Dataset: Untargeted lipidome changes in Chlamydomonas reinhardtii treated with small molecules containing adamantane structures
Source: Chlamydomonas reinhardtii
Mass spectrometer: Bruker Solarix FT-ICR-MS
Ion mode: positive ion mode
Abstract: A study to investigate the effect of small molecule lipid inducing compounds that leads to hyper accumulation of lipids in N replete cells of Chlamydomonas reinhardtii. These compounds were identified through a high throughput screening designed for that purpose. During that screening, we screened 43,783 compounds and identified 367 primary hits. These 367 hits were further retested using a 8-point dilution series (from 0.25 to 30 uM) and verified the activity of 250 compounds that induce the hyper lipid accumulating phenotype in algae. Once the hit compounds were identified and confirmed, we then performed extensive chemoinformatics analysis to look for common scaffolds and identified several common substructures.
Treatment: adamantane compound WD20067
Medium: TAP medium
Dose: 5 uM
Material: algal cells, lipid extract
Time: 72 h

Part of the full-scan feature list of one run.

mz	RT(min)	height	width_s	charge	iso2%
381.767	21.17	7.3e6	5	-	-
502.304	21.17	7.1e6	13	3	-
381.296	21.17	6.6e6	14	-	-
502.359	21.17	5.2e6	12	3	-
502.659	21.17	4.1e6	15	-	-
803.422	21.17	3.3e6	9	1	-
376.735	21.17	3.1e6	13	2	-
649.157	21.17	2.4e6	3	-	-
376.985	21.17	2.4e6	13	-	-
2250.665	21.17	2.3e6	11	-	-
1125.971	21.17	2.2e6	16	1	-
2256.198	21.17	2.0e6	15	1	-
502.259	21.18	7.9e6	12	3	-
2250.356	21.18	4.2e6	17	-	-
254.833	21.18	2.8e6	15	-	-
382.215	21.18	2.1e6	15	-	-
152.704	21.18	2.0e6	9	-	-
254.505	21.19	9.1e6	17	-	-
381.757	21.19	9.0e6	16	1	-
254.487	21.19	6.4e6	14	-	-
803.338	21.19	4.0e6	15	-	-
190.882	21.19	3.3e6	16	-	-
152.511	21.19	3.1e6	13	-	-
1944.664	21.19	3.0e6	11	-	-
805.457	21.19	2.6e6	15	-	-
254.493	21.21	7.8e6	21	-	-
152.505	21.21	6.4e6	12	-	-
502.325	21.21	6.1e6	15	1	-
1505.987	21.21	4.7e6	11	-	-
502.399	21.21	4.2e6	9	3	-
754.930	21.21	3.5e6	13	-	-
1505.794	21.21	3.0e6	11	-	-
152.499	21.21	2.7e6	17	-	-
190.617	21.21	2.7e6	7	-	-
1125.682	21.21	2.5e6	13	2	-
254.196	21.22	5.9e6	18	-	-
502.284	21.22	5.2e6	17	3	-
763.647	21.22	3.8e6	7	-	-
754.320	21.22	3.0e6	13	-	-
754.993	21.22	2.5e6	17	-	-
754.202	21.22	2.4e6	21	-	-
376.758	21.22	2.2e6	11	-	-
762.793	21.22	2.1e6	9	3	-
1923.782	21.23	3.1e6	49	-	-
831.485	21.24	6.2e6	21	-	-
1936.264	21.24	5.9e6	10	-	-
376.723	21.24	4.9e6	11	-	-
376.973	21.24	3.8e6	11	-	-
254.521	21.25	2.7e6	13	-	-
152.514	21.25	1.8e6	11	-	-
763.255	21.26	5.6e6	16	-	-
1512.627	21.26	3.6e6	21	1	-
190.623	21.27	8.1e6	9	2	-
583.428	21.27	7.7e6	7	-	-
152.506	21.27	6.8e6	10	-	-
381.785	21.27	4.5e6	17	-	-
152.508	21.27	3.9e6	12	-	-
190.643	21.27	3.2e6	5	-	-
502.376	21.27	2.8e6	4	3	-
152.500	21.27	2.4e6	9	-	-
152.704	21.27	2.0e6	7	-	-
805.478	21.28	2.8e6	10	-	-
415.267	21.28	2.1e6	19	-	-
762.090	21.28	1.8e6	5	-	-
754.050	21.29	3.6e6	5	-	-
804.550	21.29	3.6e6	8	-	-
415.252	21.29	3.0e6	23	2	-
767.386	21.31	5.4e6	11	-	-
830.423	21.31	4.0e6	27	-	-
780.522	21.31	2.5e6	9	1	-
381.748	21.32	8.3e6	5	2	-
1936.270	21.32	5.9e6	4	-	-
1940.459	21.33	4.9e6	4	-	-
804.421	21.33	2.5e6	12	-	-
767.453	21.34	5.2e6	9	1	-
1512.440	21.34	3.5e6	9	1	-
1514.799	21.34	2.9e6	3	-	-
768.389	21.34	2.6e6	11	-	-
767.432	21.35	6.6e6	8	-	-
583.397	21.35	3.2e6	6	1	-
754.509	21.35	2.6e6	7	-	-
680.493	21.35	2.1e6	7	1	-
1932.097	21.36	5.3e6	4	-	-
767.338	21.36	3.9e6	9	1	-
1670.969	21.37	3.4e6	8	-	-
796.478	21.37	2.0e6	14	1	-
799.539	21.38	8.5e6	18	-	-
796.530	21.38	6.3e6	8	-	-
768.407	21.38	2.3e6	5	-	-
463.246	21.44	3.3e6	11	2	-
1514.891	21.44	3.2e6	19	-	-
926.391	21.45	8.5e6	11	1	-
1927.925	21.45	4.5e6	26	-	-
952.396	21.45	4.1e6	11	1	-
1514.735	21.45	1.9e6	4	-	-
927.557	21.46	7.7e6	13	-	-
952.568	21.46	7.0e6	10	1	22
952.466	21.47	3.6e6	11	1	29
1940.441	21.48	4.8e6	19	-	-
1672.982	21.48	3.5e6	13	1	58
1944.652	21.48	3.0e6	55	-	-
1515.903	21.49	6.1e6	11	1	45
805.505	21.49	5.1e6	9	-	-
926.455	21.49	4.9e6	5	-	-
805.412	21.49	2.7e6	10	1	-
1673.792	21.49	2.2e6	11	-	-
805.461	21.50	4.4e6	8	1	-
805.533	21.50	3.8e6	10	-	-
806.483	21.50	3.2e6	9	1	20
770.357	21.50	2.7e6	25	1	-
832.494	21.50	2.0e6	7	1	-
788.538	21.50	1.9e6	11	-	-
191.126	21.50	1.9e6	11	-	-
806.435	21.50	1.8e6	11	-	-
766.503	21.52	8.5e6	15	-	-
1510.700	21.52	8.5e6	7	1	50
382.243	21.52	4.8e6	4	2	-
799.567	21.52	3.4e6	12	1	-
770.455	21.52	3.2e6	7	1	-
1515.464	21.52	2.8e6	11	1	49
755.464	21.52	2.1e6	8	-	-
765.366	21.52	2.1e6	9	-	-
832.570	21.52	1.9e6	12	1	-
2258.298	21.52	1.9e6	5	-	-
1515.650	21.52	1.8e6	9	1	-
798.535	21.53	8.8e6	18	-	-
769.457	21.53	6.1e6	10	1	18
585.409	21.53	4.3e6	13	1	-
755.391	21.53	3.7e6	9	2	-
770.428	21.53	3.1e6	25	-	-
382.272	21.53	2.6e6	8	-	-
755.490	21.53	2.1e6	8	2	-
798.491	21.54	7.2e6	19	1	-
806.530	21.54	4.3e6	11	1	-
769.392	21.54	3.7e6	9	1	-
767.480	21.54	1.8e6	5	-	-
769.353	21.55	4.8e6	25	-	-
585.439	21.55	3.4e6	9	1	-
953.533	21.55	2.0e6	5	-	-
384.711	21.55	2.0e6	32	2	-
769.425	21.56	6.1e6	21	-	-
798.445	21.56	5.3e6	20	1	17
929.507	21.56	1.9e6	8	-	-
399.260	21.57	3.5e6	13	2	-
1516.826	21.62	2.1e6	6	-	-
788.521	21.67	2.4e6	9	-	-
738.475	21.70	3.9e6	7	-	-
738.393	21.70	2.4e6	9	1	-
769.401	21.70	2.3e6	5	-	-
738.446	21.73	3.8e6	8	1	-
1839.778	21.74	2.7e6	5	-	-
769.468	21.75	5.5e6	23	1	14
1838.400	21.75	2.1e6	7	1	77
928.310	21.76	7.6e6	5	-	-
738.497	21.76	4.9e6	7	1	-
1839.044	21.77	6.9e6	8	1	73
1484.939	21.77	4.5e6	9	1	45
464.335	21.77	3.4e6	9	2	-
464.316	21.77	3.0e6	8	2	-
648.986	21.77	1.8e6	5	-	-
382.279	21.78	5.0e6	3	-	-
382.761	21.78	4.7e6	5	-	-
770.449	21.78	2.8e6	15	-	-
1484.842	21.78	2.6e6	11	1	-
928.343	21.79	8.0e6	7	1	22
382.288	21.79	5.1e6	4	-	-
1940.464	21.79	4.7e6	4	-	-
191.126	21.79	4.3e6	3	-	-
309.528	21.79	3.3e6	9	3	-
309.514	21.79	2.8e6	10	3	-
1351.775	21.79	2.7e6	8	1	45
2048.711	21.79	2.4e6	5	1	-
382.297	21.79	2.3e6	3	-	-
2049.218	21.79	2.3e6	7	1	-
309.522	21.79	2.2e6	9	3	-
837.398	21.80	3.2e6	11	2	-
1351.854	21.80	3.1e6	13	1	52
1518.827	21.80	2.2e6	5	-	-
1508.847	21.80	1.9e6	8	1	-
1675.738	21.82	8.7e6	4	1	23
805.539	21.82	6.0e6	14	-	-
755.568	21.82	3.2e6	6	2	-
1513.190	21.82	3.2e6	3	-	-
832.572	21.82	2.9e6	6	1	-
755.453	21.82	2.7e6	4	2	-
755.481	21.83	7.7e6	3	2	-
1702.917	21.83	2.4e6	3	-	-
2340.416	21.83	1.8e6	5	2	-
1865.065	21.83	1.8e6	9	1	75
191.130	21.84	7.0e6	9	-	-
191.126	21.84	6.1e6	11	2	-
477.780	21.84	1.8e6	11	-	-
724.498	21.85	3.9e6	16	1	-
191.137	21.85	3.3e6	8	-	-
585.375	21.85	3.3e6	17	1	-
1515.463	21.85	2.7e6	15	1	-
600.438	21.85	2.6e6	17	1	-
600.452	21.85	2.5e6	15	1	-
1967.178	21.85	2.3e6	9	-	-
1966.686	21.85	2.0e6	5	1	-
